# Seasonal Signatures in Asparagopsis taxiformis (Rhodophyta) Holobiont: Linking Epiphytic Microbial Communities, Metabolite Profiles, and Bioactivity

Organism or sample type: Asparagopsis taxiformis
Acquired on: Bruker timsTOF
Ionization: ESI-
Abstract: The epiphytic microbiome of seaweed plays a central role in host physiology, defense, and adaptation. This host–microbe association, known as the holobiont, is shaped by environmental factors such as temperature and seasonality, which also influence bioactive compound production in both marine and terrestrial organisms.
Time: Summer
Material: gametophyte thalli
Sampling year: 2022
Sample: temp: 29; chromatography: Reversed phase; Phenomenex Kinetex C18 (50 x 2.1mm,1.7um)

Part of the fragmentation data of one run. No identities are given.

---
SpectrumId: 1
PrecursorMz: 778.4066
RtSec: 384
mzs: [126.9048,182.8260,216.8981,250.7506,398.7345,402.7311,524.6536,598.5560,602.5632,618.5534,778.4055]
intensities: [10000,2664,6094,2426,6509,2664,2249,2722,3076,2900,7690]

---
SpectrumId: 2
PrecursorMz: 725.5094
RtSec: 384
mzs: [126.9058,239.9303,319.8394,321.8445]
intensities: [10000,3455,4182,5635]

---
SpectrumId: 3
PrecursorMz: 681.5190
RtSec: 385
mzs: [126.9065,310.8452]
intensities: [10000,3423]

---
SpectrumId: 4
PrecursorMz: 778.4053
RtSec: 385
mzs: [126.9053,176.9839,214.8996,216.8918,336.7446,398.7380,442.7172,477.6556,524.6522,732.4084,776.4116,778.4092]
intensities: [10000,3035,2551,3586,2759,3862,2896,2827,3655,3311,3242,8140]

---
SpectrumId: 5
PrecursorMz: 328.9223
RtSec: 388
mzs: [174.8414]
intensities: [10000]

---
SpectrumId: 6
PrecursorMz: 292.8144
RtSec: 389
mzs: [220.1461,236.1064]
intensities: [7036,10000]

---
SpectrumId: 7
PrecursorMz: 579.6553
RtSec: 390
mzs: [126.9050,318.8524]
intensities: [10000,3447]

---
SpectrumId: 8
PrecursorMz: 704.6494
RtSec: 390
mzs: [126.9055,462.8673,615.9866]
intensities: [10000,2322,2202]

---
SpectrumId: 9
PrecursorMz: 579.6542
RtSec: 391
mzs: [126.9056]
intensities: [10000]

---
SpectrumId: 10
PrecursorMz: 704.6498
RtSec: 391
mzs: [126.9061,218.8322]
intensities: [10000,3237]

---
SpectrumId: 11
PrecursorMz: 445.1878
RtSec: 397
mzs: [126.9061]
intensities: [10000]

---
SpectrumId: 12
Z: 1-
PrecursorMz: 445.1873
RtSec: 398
mzs: [126.9053,252.0541]
intensities: [10000,3584]

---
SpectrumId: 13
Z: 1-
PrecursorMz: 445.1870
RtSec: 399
mzs: [126.9041]
intensities: [10000]

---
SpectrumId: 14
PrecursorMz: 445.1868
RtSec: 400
mzs: [372.9162]
intensities: [10000]

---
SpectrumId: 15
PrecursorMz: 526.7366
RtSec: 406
mzs: [126.9050]
intensities: [10000]

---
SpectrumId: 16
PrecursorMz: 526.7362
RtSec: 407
mzs: [126.9057,200.9682,252.8329,274.8229,290.0735,364.8859,402.8724]
intensities: [10000,702,759,835,759,816,1100]

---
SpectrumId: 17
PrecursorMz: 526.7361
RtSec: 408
mzs: [126.9050,162.8392,184.0294,238.7514,274.8186,295.8271]
intensities: [10000,984,913,1077,1265,1428]

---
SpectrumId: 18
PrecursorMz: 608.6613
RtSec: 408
mzs: [112.2387,126.9049,180.8274]
intensities: [5767,10000,3284]

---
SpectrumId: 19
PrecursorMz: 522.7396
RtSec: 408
mzs: [116.9290,126.9036,364.8783]
intensities: [3237,10000,3669]

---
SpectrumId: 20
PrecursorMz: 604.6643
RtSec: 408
mzs: [116.9265,126.9047,184.8119]
intensities: [3777,10000,2798]

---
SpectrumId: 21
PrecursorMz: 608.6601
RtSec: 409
mzs: [126.9053]
intensities: [10000]

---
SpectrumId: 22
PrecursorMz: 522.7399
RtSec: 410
mzs: [126.9051]
intensities: [10000]

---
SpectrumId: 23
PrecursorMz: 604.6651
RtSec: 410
mzs: [117.9287,126.9058]
intensities: [10000,9810]

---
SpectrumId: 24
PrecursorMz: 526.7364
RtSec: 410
mzs: [116.9304,126.9056,161.0221,203.0330,274.8213]
intensities: [1689,10000,2178,2045,1956]

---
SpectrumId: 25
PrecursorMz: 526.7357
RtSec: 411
mzs: [126.9044,322.8940]
intensities: [10000,1716]

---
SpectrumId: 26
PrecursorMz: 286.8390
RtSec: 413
mzs: [134.3481,223.2060,258.8458]
intensities: [3936,5640,10000]

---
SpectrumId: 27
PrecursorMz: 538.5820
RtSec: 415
mzs: [126.9052]
intensities: [10000]

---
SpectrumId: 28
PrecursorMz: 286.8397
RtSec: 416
mzs: [118.9153]
intensities: [10000]

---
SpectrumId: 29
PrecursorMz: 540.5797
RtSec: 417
mzs: [126.9059,214.8350,323.1183]
intensities: [10000,4639,4226]

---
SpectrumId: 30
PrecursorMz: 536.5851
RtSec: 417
mzs: [126.9045,261.9049]
intensities: [10000,9751]

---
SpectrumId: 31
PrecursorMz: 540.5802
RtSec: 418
mzs: [170.8446]
intensities: [10000]

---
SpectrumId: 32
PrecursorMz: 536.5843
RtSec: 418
mzs: [249.0988]
intensities: [10000]

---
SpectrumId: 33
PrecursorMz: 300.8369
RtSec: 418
mzs: [126.9007]
intensities: [10000]

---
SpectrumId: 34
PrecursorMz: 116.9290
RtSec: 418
mzs: [100.9267,116.9289]
intensities: [10000,5205]

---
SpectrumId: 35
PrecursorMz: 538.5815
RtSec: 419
mzs: [126.9055,250.7541]
intensities: [10000,6152]

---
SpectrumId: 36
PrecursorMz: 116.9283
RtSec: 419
mzs: [100.9246,116.9299]
intensities: [10000,9263]

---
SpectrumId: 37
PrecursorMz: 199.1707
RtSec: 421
mzs: [199.1712]
intensities: [10000]

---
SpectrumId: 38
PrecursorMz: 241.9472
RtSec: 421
mzs: [126.9054,241.9476]
intensities: [8721,10000]

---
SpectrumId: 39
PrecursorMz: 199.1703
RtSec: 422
mzs: [199.1701]
intensities: [10000]

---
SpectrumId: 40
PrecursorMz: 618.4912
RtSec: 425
mzs: [126.9056,222.0405,300.8339]
intensities: [10000,4060,4456]

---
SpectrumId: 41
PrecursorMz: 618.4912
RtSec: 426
mzs: [126.9052,400.8615]
intensities: [10000,6416]

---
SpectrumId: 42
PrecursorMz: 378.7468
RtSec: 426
mzs: [294.9057]
intensities: [10000]

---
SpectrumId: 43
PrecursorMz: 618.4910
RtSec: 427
mzs: [126.9040]
intensities: [10000]

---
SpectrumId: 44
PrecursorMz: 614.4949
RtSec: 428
mzs: [126.9059,300.8401]
intensities: [10000,3503]

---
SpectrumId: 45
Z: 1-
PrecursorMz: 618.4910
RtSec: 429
mzs: [126.9051,250.7521]
intensities: [10000,4207]

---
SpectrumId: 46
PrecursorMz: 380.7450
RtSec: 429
mzs: [170.8471]
intensities: [10000]

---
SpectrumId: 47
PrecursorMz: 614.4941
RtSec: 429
mzs: [126.9051,190.8801,250.7560,442.6285]
intensities: [10000,6128,4275,3628]

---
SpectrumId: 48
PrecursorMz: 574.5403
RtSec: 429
mzs: [126.9043,282.9554]
intensities: [10000,3774]

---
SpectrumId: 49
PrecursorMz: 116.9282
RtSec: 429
mzs: [116.9285]
intensities: [10000]

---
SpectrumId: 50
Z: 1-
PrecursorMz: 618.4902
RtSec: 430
mzs: [126.9048,190.8792,192.8796]
intensities: [10000,2477,3394]

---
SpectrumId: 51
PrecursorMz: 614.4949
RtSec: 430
mzs: [117.9285,126.9046,248.7538,252.7499,300.8243]
intensities: [4736,10000,5156,7896,4106]

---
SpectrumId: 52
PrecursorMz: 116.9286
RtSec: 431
mzs: [116.9281]
intensities: [10000]

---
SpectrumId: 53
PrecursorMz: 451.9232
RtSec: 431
mzs: [126.9053,266.8115,266.8199]
intensities: [10000,975,1121]

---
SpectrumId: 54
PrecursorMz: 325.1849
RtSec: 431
mzs: [126.9040,325.1876]
intensities: [2275,10000]

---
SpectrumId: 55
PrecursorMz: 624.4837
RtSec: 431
mzs: [126.9056,322.1312,425.8994]
intensities: [9121,10000,9473]

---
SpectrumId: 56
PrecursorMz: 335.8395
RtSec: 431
mzs: [126.9028,228.9322]
intensities: [8237,10000]

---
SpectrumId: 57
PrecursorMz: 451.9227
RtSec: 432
mzs: [126.9055,266.8179,316.1801]
intensities: [10000,1708,1073]

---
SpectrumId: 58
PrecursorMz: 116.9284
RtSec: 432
mzs: [116.9269]
intensities: [10000]

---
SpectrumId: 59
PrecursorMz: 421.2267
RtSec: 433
mzs: [126.9062,229.0415,421.2308]
intensities: [10000,4788,6914]

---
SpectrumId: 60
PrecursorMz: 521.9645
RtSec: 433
mzs: [126.9052,266.8181]
intensities: [10000,704]

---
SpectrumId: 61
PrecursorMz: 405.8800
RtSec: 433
mzs: [126.9040,389.2567]
intensities: [8296,10000]

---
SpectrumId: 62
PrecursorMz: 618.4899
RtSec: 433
mzs: [126.9048,206.8912,302.8291]
intensities: [10000,3855,5625]

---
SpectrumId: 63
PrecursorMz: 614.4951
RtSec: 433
mzs: [126.9050,270.8054]
intensities: [10000,3120]

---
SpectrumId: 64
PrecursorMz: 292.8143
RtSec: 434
mzs: [208.9110,220.1447,221.1585]
intensities: [7957,8979,10000]

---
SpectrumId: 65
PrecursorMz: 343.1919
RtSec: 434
mzs: [343.1704,343.1906]
intensities: [680,10000]

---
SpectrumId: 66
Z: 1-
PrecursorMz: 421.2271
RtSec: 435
mzs: [126.9055,421.2290]
intensities: [8594,10000]

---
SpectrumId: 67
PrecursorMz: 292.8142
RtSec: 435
mzs: [221.1551]
intensities: [10000]

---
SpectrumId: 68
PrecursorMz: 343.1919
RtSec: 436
mzs: [343.1917]
intensities: [10000]

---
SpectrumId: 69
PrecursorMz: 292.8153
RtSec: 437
mzs: [220.1488]
intensities: [10000]

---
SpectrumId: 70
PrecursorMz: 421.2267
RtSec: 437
mzs: [126.9060,421.2281]
intensities: [10000,5869]

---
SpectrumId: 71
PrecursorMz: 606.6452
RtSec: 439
mzs: [126.9048,263.0440]
intensities: [10000,3862]

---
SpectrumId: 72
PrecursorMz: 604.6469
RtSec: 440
mzs: [126.9050,441.7392]
intensities: [10000,2009]

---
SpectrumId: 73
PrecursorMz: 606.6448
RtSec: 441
mzs: [126.9052]
intensities: [10000]

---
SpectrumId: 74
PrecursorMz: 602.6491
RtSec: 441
mzs: [126.9064,172.8432]
intensities: [10000,3806]

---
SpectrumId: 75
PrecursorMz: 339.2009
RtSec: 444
mzs: [339.2011]
intensities: [10000]

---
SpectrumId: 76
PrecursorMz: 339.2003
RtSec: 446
mzs: [339.2011]
intensities: [10000]

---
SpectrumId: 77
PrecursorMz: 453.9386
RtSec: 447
mzs: [126.9054,266.8188]
intensities: [10000,1428]

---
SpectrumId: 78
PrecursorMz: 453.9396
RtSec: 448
mzs: [126.9047,266.8205,381.3350,391.2477]
intensities: [10000,1978,1044,1318]

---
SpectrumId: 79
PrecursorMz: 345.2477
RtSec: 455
mzs: [203.1110,231.1390,297.2452,345.2496]
intensities: [6270,2974,2649,10000]

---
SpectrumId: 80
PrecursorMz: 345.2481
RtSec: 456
mzs: [171.1054,203.1105,297.2374,345.2481]
intensities: [1205,1962,2080,10000]

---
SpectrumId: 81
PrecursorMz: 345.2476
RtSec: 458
mzs: [171.1032,203.1107,297.2427,328.2741,345.2495]
intensities: [3022,2126,1865,1381,10000]

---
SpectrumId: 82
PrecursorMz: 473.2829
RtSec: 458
mzs: [391.2813,473.2823]
intensities: [2032,10000]

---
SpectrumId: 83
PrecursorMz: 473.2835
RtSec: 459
mzs: [473.2811]
intensities: [10000]

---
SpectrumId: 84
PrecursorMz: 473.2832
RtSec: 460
mzs: [126.9074,473.2843]
intensities: [2452,10000]

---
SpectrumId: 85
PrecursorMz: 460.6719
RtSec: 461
mzs: [144.0673]
intensities: [10000]

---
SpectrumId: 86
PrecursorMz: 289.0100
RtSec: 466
mzs: [126.9044]
intensities: [10000]

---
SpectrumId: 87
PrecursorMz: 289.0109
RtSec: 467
mzs: [126.9057,289.0097]
intensities: [10000,1438]

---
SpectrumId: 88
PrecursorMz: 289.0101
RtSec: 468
mzs: [126.9049,289.0082]
intensities: [10000,3076]

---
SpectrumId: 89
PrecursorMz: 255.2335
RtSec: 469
mzs: [154.9428,255.2340]
intensities: [917,10000]

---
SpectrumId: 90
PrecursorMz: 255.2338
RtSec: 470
mzs: [255.2344]
intensities: [10000]

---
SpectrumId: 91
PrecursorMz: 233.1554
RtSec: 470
mzs: [233.1546]
intensities: [10000]
